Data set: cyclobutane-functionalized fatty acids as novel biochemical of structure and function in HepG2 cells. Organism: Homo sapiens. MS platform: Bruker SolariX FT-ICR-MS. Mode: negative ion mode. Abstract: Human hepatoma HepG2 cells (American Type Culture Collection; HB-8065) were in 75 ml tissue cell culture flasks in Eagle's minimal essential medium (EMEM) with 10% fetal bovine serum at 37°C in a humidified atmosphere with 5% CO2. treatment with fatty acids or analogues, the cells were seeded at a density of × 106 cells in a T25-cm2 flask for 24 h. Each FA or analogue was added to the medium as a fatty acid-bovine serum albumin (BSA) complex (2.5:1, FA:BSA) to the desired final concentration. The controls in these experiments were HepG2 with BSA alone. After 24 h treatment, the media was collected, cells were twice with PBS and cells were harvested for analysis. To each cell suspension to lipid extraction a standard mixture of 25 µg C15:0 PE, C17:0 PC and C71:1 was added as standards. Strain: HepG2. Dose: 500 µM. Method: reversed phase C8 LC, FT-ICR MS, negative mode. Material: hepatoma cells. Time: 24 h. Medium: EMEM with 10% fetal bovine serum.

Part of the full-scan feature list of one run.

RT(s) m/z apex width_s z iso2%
1516 369.249 7.6e4 7 - -
1518 687.505 1.2e5 10 - -
1518 661.491 1.2e5 13 - -
1519 1525.971 1.2e5 8 1 -
1519 382.257 8.2e4 8 - -
1519 152.912 7.8e4 8 - -
1520 584.515 1.1e5 11 - -
1520 382.772 9.6e4 12 - -
1521 746.495 1.1e5 9 - -
1521 833.589 7.6e4 5 - -
1523 561.479 8.1e4 11 - -
1524 848.557 8.1e4 11 - -
1525 822.520 1.1e5 6 - -
1526 662.463 9.3e4 6 - -
1528 253.514 9.2e4 21 - -
1528 733.532 9.0e4 13 - -
1528 711.563 7.3e4 7 - -
1529 729.491 9.4e4 12 - -
1532 296.540 1.1e5 21 3 -
1532 262.186 7.1e4 9 - -
1532 687.482 1.3e5 12 - -
1538 827.082 1.2e5 14 - -
1538 1251.742 1.2e5 11 - -
1539 782.476 1.3e5 13 - -
1539 1528.990 1.1e5 7 - -
1539 754.512 1.1e5 14 - -
1539 713.518 8.4e4 8 - -
1540 599.451 1.2e5 9 - -
1540 859.665 1.0e5 14 - -
1541 370.270 1.1e5 15 - -
1542 598.458 1.1e5 10 - -
1543 250.850 5.6e4 6 - -
1544 850.536 9.6e4 8 - -
1544 270.859 7.4e4 18 - -
1545 663.507 1.2e5 8 - -
1547 1531.996 1.2e5 14 1 -
1550 1129.715 9.6e4 6 - -
1552 833.588 9.9e4 11 - -
1553 775.513 1.3e5 16 - -
1554 636.544 9.8e4 13 - -
1557 1030.668 1.0e5 7 - -
1560 980.654 8.0e4 11 - -
1562 740.462 8.3e4 6 - -
1563 1061.820 1.3e5 6 - -
1563 1096.786 1.2e5 8 - -
1564 275.531 7.6e4 26 - -
1565 671.067 1.2e5 39 - -
1565 250.796 7.5e4 4 - -
1566 370.270 8.6e4 13 - -
1566 591.525 5.9e4 4 - -
1567 565.511 7.6e4 4 - -
1569 859.667 1.2e5 13 - -
1571 747.531 1.2e5 13 - -
1571 762.512 9.2e4 7 - -
1574 800.606 1.1e5 6 - -
1574 766.607 9.5e4 6 - -
1575 511.400 1.1e5 11 3 -
1576 153.316 1.3e5 17 - -
1576 1498.004 1.2e5 5 - -
1576 992.656 9.2e4 9 - -
1578 383.766 7.8e4 9 - -
1578 153.516 6.1e4 8 - -
1579 875.596 1.2e5 13 - -
1582 839.542 1.0e5 4 - -
1584 780.535 1.2e5 8 - -
1589 933.713 1.0e5 8 - -
1589 344.257 9.2e4 4 - -
1589 262.858 6.3e4 11 - -
1590 859.668 1.0e5 5 - -
1590 960.728 8.7e4 7 - -
1591 986.685 1.1e5 10 - -
1592 979.752 1.2e5 19 - -
1592 143.312 7.1e4 10 - -
1593 358.257 9.6e4 10 - -
1593 486.724 7.7e4 10 - -
1593 335.584 7.3e4 4 - -
1595 1475.014 1.1e5 11 - -
1596 815.543 1.2e5 11 - -
1596 358.771 7.5e4 10 - -
1597 742.584 1.2e5 6 - -
1597 1141.742 9.9e4 5 - -
1598 824.640 1.0e5 8 - -
1599 1446.039 1.2e5 15 - -
1599 1067.754 1.2e5 9 - -
1601 1105.768 1.0e5 9 - -
1602 970.689 1.0e5 7 - -
1602 788.544 9.9e4 9 - -
1605 638.580 1.1e5 8 - -
1605 738.490 1.1e5 15 - -
1605 786.510 1.1e5 20 - -
1606 747.531 1.3e5 39 - -
1606 855.651 1.1e5 9 - -
1606 741.511 8.9e4 8 - -
1607 800.524 9.8e4 15 - -
1611 708.599 1.0e5 5 - -
1612 747.565 1.2e5 15 - -
1613 827.083 1.0e5 4 - -
1613 1032.781 9.2e4 8 - -
1614 652.576 1.1e5 10 - -
1616 1000.737 1.1e5 8 - -
1617 815.544 1.1e5 12 - -
1617 341.271 7.5e4 8 - -
1619 704.508 9.6e4 11 - -
1619 673.467 1.1e5 17 - -
1620 341.943 1.2e5 10 - -
1621 451.446 1.3e5 13 - -
1621 670.557 1.1e5 10 - -
1624 776.544 9.2e4 7 - -
1624 1006.759 8.9e4 10 - -
1625 249.198 9.1e4 110 - -
1626 840.553 1.3e5 33 - -
1626 329.950 1.0e5 26 - -
1627 768.573 1.3e5 19 - -
1627 842.649 1.3e5 10 - -
1628 747.565 1.1e5 16 - -
1628 831.528 8.1e4 7 - -
1628 384.286 1.1e5 19 2 -
1628 863.673 8.5e4 9 - -
1629 981.098 9.1e4 5 - -
1629 721.583 9.1e4 8 - -
1629 330.284 7.5e4 8 - -
1630 258.858 7.3e4 75 - -
1631 330.622 1.1e5 22 3 -
1631 344.928 5.9e4 5 - -
1632 827.082 1.3e5 18 - -
1632 935.724 8.7e4 4 - -
1633 828.541 1.2e5 7 - -
1633 269.485 9.1e4 9 - -
1635 1019.759 1.2e5 7 - -
1636 694.621 8.4e4 4 - -
1637 926.666 1.2e5 13 - -
1639 714.491 8.7e4 6 - -
1640 952.679 1.2e5 18 - -
1641 832.585 9.8e4 18 - -
1643 1029.720 1.2e5 18 - -
1644 747.565 1.1e5 14 - -
1645 1043.813 9.9e4 12 - -
1646 866.694 1.0e5 26 - -
1648 1072.705 1.1e5 7 1 -
1649 827.083 1.2e5 17 - -
1653 782.551 9.9e4 10 - -
1654 804.544 1.2e5 5 - -
1655 714.493 7.6e4 7 - -
1658 776.544 1.1e5 6 - -
1658 970.681 1.1e5 14 - -
1659 479.476 1.2e5 4 - -
1659 723.598 9.0e4 6 - -
1659 981.098 8.0e4 9 - -
1660 1039.744 1.1e5 18 - -
1661 970.751 1.2e5 4 - -
1662 278.830 1.1e5 10 - -
1664 922.744 9.7e4 6 - -
1664 998.778 1.3e5 17 - -
1667 1031.734 1.2e5 10 - -
1668 814.540 7.8e4 9 - -
1670 930.698 1.1e5 11 - -
1672 776.507 1.1e5 6 - -
1672 967.707 1.1e5 10 - -
1673 321.277 7.3e4 6 - -
1674 1594.217 1.1e5 7 - -
1674 1033.752 1.1e5 7 - -
1674 318.594 7.3e4 17 - -
1674 306.600 7.3e4 9 - -
1675 752.541 1.3e5 8 - -
1675 744.500 8.5e4 7 - -
1676 934.751 7.1e4 8 - -
1677 1490.041 1.2e5 14 - -
1678 1629.199 1.3e5 14 - -
1678 787.510 1.0e5 17 - -
1678 143.715 9.8e4 24 - -
1680 248.528 1.0e5 26 - -
1681 995.736 1.3e5 18 - -
1682 998.780 1.3e5 7 - -
1682 359.265 1.1e5 24 - -
1682 848.578 1.0e5 7 - -
1682 372.285 6.9e4 9 - -
1684 324.618 8.0e4 16 - -
1685 1441.028 9.6e4 5 - -
1688 788.526 1.1e5 16 - -
1688 804.545 9.3e4 6 - -
1689 720.513 1.1e5 5 - -
1689 288.174 1.1e5 8 - -
1689 745.558 9.9e4 8 - -
1690 981.098 9.9e4 6 - -
1690 962.736 8.5e4 5 - -
1694 973.748 1.1e5 20 - -
1695 316.279 1.1e5 20 - -
1695 717.512 6.2e4 9 - -
1697 1000.795 1.2e5 5 - -
1697 307.272 7.5e4 17 - -
1699 827.084 1.2e5 22 - -
1701 671.067 1.2e5 8 - -
1702 1002.809 1.1e5 11 - -
1708 649.620 6.1e4 6 - -
1711 888.750 1.2e5 10 - -
1712 443.878 1.0e5 13 2 -
1719 904.698 1.2e5 10 - -
1723 953.751 1.1e5 9 - -
1724 720.530 1.0e5 7 - -
1724 948.766 9.8e4 13 - -
